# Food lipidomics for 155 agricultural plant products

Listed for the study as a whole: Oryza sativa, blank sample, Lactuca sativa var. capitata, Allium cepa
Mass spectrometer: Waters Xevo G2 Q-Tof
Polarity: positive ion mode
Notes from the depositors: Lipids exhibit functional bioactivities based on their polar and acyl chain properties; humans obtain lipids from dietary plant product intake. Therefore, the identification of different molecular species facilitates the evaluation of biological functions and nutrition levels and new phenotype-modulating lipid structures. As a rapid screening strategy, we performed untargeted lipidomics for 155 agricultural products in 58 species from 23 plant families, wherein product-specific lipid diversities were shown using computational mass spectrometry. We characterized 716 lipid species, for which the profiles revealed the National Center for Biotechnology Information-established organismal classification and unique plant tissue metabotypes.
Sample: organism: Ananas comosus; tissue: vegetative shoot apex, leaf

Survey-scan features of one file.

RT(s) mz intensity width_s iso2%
562 954.835 4.5e2 2 -
562 409.390 3.9e2 2 -
563 171.149 7.4e2 5 -
563 183.148 6.0e2 8 -
563 758.572 4.0e2 4 -
563 906.817 7.9e2 2 -
563 866.804 5.5e2 3 -
563 980.880 5.4e2 7 -
563 919.857 3.9e2 4 -
563 696.656 1.1e3 6 -
563 942.845 9.6e2 4 -
563 945.874 7.6e2 3 -
564 819.760 3.9e2 2 -
564 139.123 6.4e2 5 -
564 845.769 4.4e2 2 -
564 391.284 1.9e3 6 -
564 545.511 4.6e2 6 -
564 715.505 4.3e2 3 -
564 399.390 4.1e2 3 -
564 577.515 3.7e2 3 -
564 726.717 1.4e3 4 -
564 682.640 6.5e2 3 -
564 190.961 6.3e2 6 -
564 683.655 5.3e2 3 -
564 722.671 4.7e2 3 -
564 171.136 4.0e2 3 -
565 946.857 1.4e3 3 -
565 736.692 8.2e2 6 -
565 279.156 4.5e2 3 -
565 692.512 3.9e2 3 -
565 714.515 8.3e2 3 -
565 909.795 4.6e2 4 -
566 835.733 4.8e2 3 -
566 871.784 1.3e3 2 -
566 171.153 1.2e3 2 -
566 714.494 5.7e2 3 -
566 716.518 5.0e2 3 -
566 726.734 4.7e2 5 -
566 727.729 4.3e2 2 -
566 885.531 4.1e2 3 -
